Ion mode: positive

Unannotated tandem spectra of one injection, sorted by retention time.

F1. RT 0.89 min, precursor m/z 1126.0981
(923.0054,98); (922.0152,427); (789.9924,88); (773.1724,66); (711.0843,58); (677.9832,68); (675.9792,51); (565.9480,62); (545.9785,51); (545.9484,53); (519.0115,53); (326.0538,70); (276.9706,55); (257.9545,62); (249.9366,55); (247.9361,58); (206.1014,164); (205.0965,1000); (189.0714,130); (188.0693,795); (159.0939,58); (146.0630,150)

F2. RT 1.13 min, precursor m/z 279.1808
(279.1824,1000); (263.1824,53); (262.1793,58); (262.1553,214); (253.0314,58); (230.0594,51); (221.1328,60); (220.1281,258); (218.0777,53); (212.1167,37); (182.0792,39); (174.0851,60); (149.0565,100); (139.0832,49); (122.0656,42); (114.1028,91); (108.0528,56); (107.0487,207); (97.0831,70)

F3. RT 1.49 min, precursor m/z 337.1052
(337.1036,1000); (335.1710,65); (335.1220,47); (332.9552,52); (331.2089,47); (321.0288,85); (319.2559,65); (306.6733,72); (296.0956,55); (295.0124,52); (288.1008,75); (263.0957,55); (255.1115,52); (252.0544,62); (248.0220,87); (238.0308,52); (200.1415,102); (159.1176,45); (149.0311,95); (120.0450,82); (119.0003,57); (98.0581,65)

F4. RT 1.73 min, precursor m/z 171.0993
(171.0977,1000); (167.9471,61); (141.9514,72); (140.0075,45); (121.0088,135); (78.9963,50)

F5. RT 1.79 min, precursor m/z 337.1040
(337.1029,1000); (335.1748,39); (335.1395,51); (331.2171,41); (319.2100,34); (319.0019,37); (313.8925,37); (306.1293,39); (289.0743,44); (279.0454,37); (277.1283,53); (276.0917,67); (219.1520,67); (213.1244,48); (210.0308,32); (205.1308,46); (204.9042,55); (203.1412,32); (191.0686,41); (124.0393,80)

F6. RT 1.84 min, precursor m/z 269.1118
(269.1108,814); (251.0996,74); (233.0086,47); (225.1228,141); (224.1110,126); (223.1093,330); (207.0946,41); (206.0983,65); (205.0966,1000); (197.1319,215); (179.1146,134); (178.0872,430); (161.1050,375); (160.0704,73); (137.0769,48); (134.0961,310); (130.0908,45); (90.9562,44); (85.1086,47); (82.0682,48)

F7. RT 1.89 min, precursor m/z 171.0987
(171.1012,1000); (162.0058,74); (155.9894,124); (149.9629,158); (148.0197,114); (139.0217,282)

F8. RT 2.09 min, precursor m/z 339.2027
(339.2021,1000); (337.1069,287); (337.0685,70); (322.1643,50); (320.0954,28); (318.1128,27); (282.1930,34); (280.1563,111); (279.1724,32); (254.9861,28); (236.1112,30); (209.2263,40); (195.0224,34); (191.9570,27); (167.0656,159); (162.0034,27); (156.1094,28); (123.0433,27); (115.0875,31); (112.0388,33); (86.0716,49); (83.0686,30)

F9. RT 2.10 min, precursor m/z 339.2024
(339.2007,1000); (337.1010,362); (335.9919,59); (326.1067,53); (325.0959,46); (322.1835,138); (321.2520,50); (308.0448,33); (287.0896,37); (281.1339,36); (257.1005,27); (250.9622,27); (237.0471,63); (235.1556,30); (209.0814,48); (209.0634,27); (206.0783,32); (183.1070,30); (167.0672,187); (143.1131,32); (114.1017,39); (100.0739,43)

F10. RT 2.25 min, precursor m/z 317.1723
(317.1715,1000); (312.0706,24); (309.6731,22); (308.1699,58); (307.1537,22); (305.1784,22); (290.1502,24); (287.1454,27); (285.1116,21); (276.1806,22); (271.0974,39); (260.1364,24); (245.0984,24); (242.1570,22); (223.1085,22); (175.0961,44); (162.0626,25); (156.0524,23); (149.0597,93); (147.1265,63); (129.1124,24); (113.0667,29)

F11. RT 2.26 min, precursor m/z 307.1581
(307.1592,1000); (305.1536,66); (298.1480,43); (295.0864,25); (293.1495,131); (293.0757,67); (255.0914,27); (255.0531,29); (247.1685,20); (242.1913,24); (206.1040,23); (200.1786,24); (188.0674,26); (166.0745,23); (156.0697,21); (148.1287,20); (147.1219,96); (140.1082,26); (137.0604,57); (120.9853,20); (120.0774,31); (82.0380,23)

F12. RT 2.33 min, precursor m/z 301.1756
(301.1762,1000); (299.1584,250); (297.1100,156); (295.0934,111); (291.1597,92); (278.0747,94); (271.0988,90); (267.0992,111); (263.1479,156); (255.1009,315); (235.0741,120); (223.0766,221); (222.0596,145); (195.0772,145); (191.0654,105); (167.0712,168); (163.0712,86); (161.0592,103); (149.0635,139); (147.1204,200); (131.1265,94); (114.1002,155)

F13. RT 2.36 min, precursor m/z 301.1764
(301.1756,1000); (299.1507,17); (297.1096,57); (295.0905,29); (292.1715,61); (280.1677,24); (272.1532,37); (256.1049,17); (255.1024,34); (237.0910,16); (223.0721,20); (222.1210,22); (217.0466,28); (214.1183,79); (213.1217,16); (167.0993,16); (148.1230,23); (147.1251,87); (131.1281,34); (114.1022,47); (107.0480,52); (88.0780,21)

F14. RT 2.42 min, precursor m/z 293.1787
(293.1806,1000); (283.1850,187); (264.1571,254); (237.0932,218); (235.0710,228); (222.0685,316); (219.1645,161); (217.0519,228); (205.0716,155); (194.0718,244); (189.0496,181); (179.0780,218); (176.0759,197); (166.0684,244); (165.0675,715); (157.1093,233); (153.0649,150); (151.0668,181); (132.0560,150); (131.1305,715); (130.1210,176); (114.1026,254)

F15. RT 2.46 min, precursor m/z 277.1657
(277.1654,1000); (268.1574,47); (265.0900,143); (263.0733,61); (255.1470,27); (248.1435,51); (247.1360,64); (225.0895,47); (219.0746,34); (215.1678,27); (212.1055,42); (198.1063,26); (197.1068,34); (189.0701,50); (187.0388,65); (186.0283,39); (159.0448,31); (157.1109,63); (131.1288,313); (114.1038,105); (107.0471,176); (98.0597,50)

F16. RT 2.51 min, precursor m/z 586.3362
(586.3333,1000); (584.3242,533); (584.2853,128); (543.3194,128); (469.2077,148); (444.1834,118); (368.1840,197); (355.1027,115); (297.1132,220); (295.0945,188); (267.0988,128); (255.1043,365); (252.0798,135); (237.0897,214); (234.0708,230); (224.0786,161); (217.0484,253); (189.0544,181); (176.0862,115); (137.0663,109); (116.0709,237); (114.1043,204)

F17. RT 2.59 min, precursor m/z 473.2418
(471.2239,1000); (357.0951,346); (355.2369,394); (315.1393,394); (297.1079,432); (263.1039,308); (255.1018,981); (223.0733,385); (217.0630,414); (212.0894,365); (196.1002,279); (195.0789,394); (193.0706,490); (188.0441,452); (187.1023,385); (183.0808,308); (181.0630,298); (166.0930,317); (161.0731,279); (133.1016,298); (114.1028,865); (82.0662,279)

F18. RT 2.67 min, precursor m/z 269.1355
(269.1379,1000); (263.0319,78); (262.1516,75); (255.0502,126); (251.1326,151); (251.0890,75); (250.1571,60); (250.0919,87); (243.0730,63); (242.9607,69); (227.1062,72); (227.0602,75); (226.2042,69); (223.1425,78); (222.1119,69); (220.1264,72); (197.1248,63); (195.1488,78); (181.0949,57); (168.0833,81); (158.1194,81); (116.9883,96)

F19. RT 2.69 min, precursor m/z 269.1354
(269.1384,1000); (267.1242,44); (263.0798,30); (263.0403,30); (261.0751,31); (254.0520,30); (253.1391,54); (251.1213,30); (249.1180,68); (224.1709,32); (223.9822,41); (217.0752,33); (214.0602,34); (209.1691,34); (205.0453,32); (203.0347,32); (195.1841,32); (191.1892,40); (191.0937,31); (156.0852,42); (135.0416,28); (133.0248,33)

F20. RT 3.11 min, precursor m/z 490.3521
(490.3569,1000); (431.3257,130); (430.3264,435); (412.4619,98); (412.3068,165); (395.3072,98); (363.2919,102); (294.1786,95); (277.1761,112); (274.2307,151); (273.2169,98); (267.1042,95); (255.2078,105); (225.0933,98); (209.1382,112); (193.1103,98); (170.1156,112); (167.1077,144); (161.1275,168); (135.0802,91); (121.0597,95); (119.0743,109)

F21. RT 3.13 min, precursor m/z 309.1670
(309.1663,1000); (307.1489,56); (291.1911,45); (286.0953,93); (272.1737,37); (267.2480,53); (264.1648,45); (253.1446,37); (245.1893,51); (235.0916,85); (210.1101,61); (173.0904,77); (156.0270,51); (137.0550,69); (131.0843,32); (114.0756,80); (113.0944,69); (112.0826,69); (109.0524,85); (105.0656,88); (85.0268,83); (81.0268,56)

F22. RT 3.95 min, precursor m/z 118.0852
(118.0850,1000); (107.0203,114)

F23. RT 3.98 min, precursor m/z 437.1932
(437.1965,1000); (421.3416,43); (401.2262,39); (387.2680,47); (332.2676,35); (313.0681,58); (310.1373,49); (309.1394,53); (289.2212,33); (289.1208,49); (207.1380,53); (173.1395,43); (135.0798,58); (83.0864,89)

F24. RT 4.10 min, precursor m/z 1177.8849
(786.5947,53); (785.5937,111); (375.2895,129); (358.2821,239); (357.2790,1000)

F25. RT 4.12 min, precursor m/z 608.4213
(467.2687,192); (451.2539,152); (450.2587,510); (449.2549,907); (433.2432,141); (432.2468,349); (431.2507,538); (415.2811,200); (414.2411,313); (413.2315,363); (395.2242,248); (394.2651,101); (393.2164,110); (358.2879,338); (357.2786,1000); (247.1744,130); (221.1505,115); (217.1926,135); (201.1655,127); (195.1362,192); (193.0991,101); (150.1361,132)

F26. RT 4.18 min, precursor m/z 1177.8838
(786.5967,159); (785.5939,347); (375.2893,82); (358.2820,237); (357.2786,1000); (339.2676,68); (215.1788,46)

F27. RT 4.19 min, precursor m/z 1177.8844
(786.5981,157); (785.5934,334); (375.2897,88); (358.2827,244); (357.2789,1000); (339.2685,82); (247.1687,47)

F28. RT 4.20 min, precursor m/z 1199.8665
(808.5778,127); (807.5772,196); (433.2920,161); (416.2847,227); (415.2816,1000); (413.2654,81)

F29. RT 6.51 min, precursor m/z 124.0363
(124.0345,1000); (116.9748,64); (97.0091,139); (96.0073,166); (92.9495,80); (83.0633,155)

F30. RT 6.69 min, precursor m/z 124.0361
(124.0875,1000); (124.0321,180); (123.9622,85); (123.1221,124); (123.0788,134)

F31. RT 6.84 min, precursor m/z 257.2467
(254.1686,1000); (243.9713,429); (241.1422,607); (237.2235,750); (221.7738,643); (220.8047,893); (219.2099,750); (214.1068,643); (214.0306,679); (207.1817,1000); (187.1637,1000); (179.1806,822); (163.1469,822); (125.0923,643); (101.0614,857); (89.0585,857); (85.1010,1000)

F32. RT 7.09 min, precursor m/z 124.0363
(124.0369,1000); (107.0557,325)

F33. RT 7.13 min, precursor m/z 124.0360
(124.0367,1000); (99.0071,766)

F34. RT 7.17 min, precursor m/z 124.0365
(124.0366,1000); (108.0576,233)

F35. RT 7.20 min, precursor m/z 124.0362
(124.0867,1000); (124.0369,135); (123.0907,75)

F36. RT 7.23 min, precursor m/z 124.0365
(124.0386,1000); (107.8071,861)

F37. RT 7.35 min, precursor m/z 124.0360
(106.0108,1000)

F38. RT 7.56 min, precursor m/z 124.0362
(124.1838,36); (124.0870,1000); (124.0337,199); (123.6078,29); (123.0747,78)

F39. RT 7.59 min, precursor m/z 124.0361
(124.0350,1000); (116.9674,551)

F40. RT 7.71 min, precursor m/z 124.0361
(124.0354,1000); (89.0030,380)

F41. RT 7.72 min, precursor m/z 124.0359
(124.0384,746); (106.0173,288); (83.0639,1000)

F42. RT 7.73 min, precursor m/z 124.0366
(124.0387,1000); (97.0088,262)

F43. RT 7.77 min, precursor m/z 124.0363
(124.0357,1000); (100.5118,135)

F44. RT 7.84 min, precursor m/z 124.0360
(124.0377,1000); (83.0582,743)

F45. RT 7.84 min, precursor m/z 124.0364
(124.0401,1000); (83.0591,320)

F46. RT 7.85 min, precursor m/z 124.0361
(124.0370,1000); (83.0574,176)

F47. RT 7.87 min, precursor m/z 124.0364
(124.0862,1000); (124.0376,349); (123.1128,47); (123.0892,103)

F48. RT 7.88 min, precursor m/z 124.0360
(124.0364,1000); (97.0112,415)

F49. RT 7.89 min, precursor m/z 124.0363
(124.0368,1000); (79.0037,246)

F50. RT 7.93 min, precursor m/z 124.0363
(124.0388,1000); (110.9554,412)

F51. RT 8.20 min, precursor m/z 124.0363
(124.0374,1000); (83.0595,182)

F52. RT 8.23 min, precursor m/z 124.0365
(124.0861,1000); (124.0357,297); (123.0531,77)

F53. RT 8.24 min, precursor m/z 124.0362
(124.0395,760); (83.0602,1000)

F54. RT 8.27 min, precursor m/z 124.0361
(124.0358,1000); (83.0601,250)

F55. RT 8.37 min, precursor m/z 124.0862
(124.0866,1000); (83.0617,101)

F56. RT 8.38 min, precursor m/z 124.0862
(124.0865,1000); (84.0574,71)

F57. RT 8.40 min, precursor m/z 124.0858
(124.0852,1000); (106.0715,47)

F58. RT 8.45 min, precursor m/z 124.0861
(124.1465,17); (124.0862,1000); (124.0368,114); (123.1338,17); (123.0891,203)

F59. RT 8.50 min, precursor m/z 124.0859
(124.0864,1000); (107.0597,13); (82.0603,14); (81.8864,18)

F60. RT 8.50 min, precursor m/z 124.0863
(124.0866,1000); (83.0593,72)

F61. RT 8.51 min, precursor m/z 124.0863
(124.0857,1000); (83.0586,90)

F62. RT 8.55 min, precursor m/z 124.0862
(124.0852,1000); (82.0654,49)

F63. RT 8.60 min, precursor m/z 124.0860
(124.0856,1000); (83.0594,27)
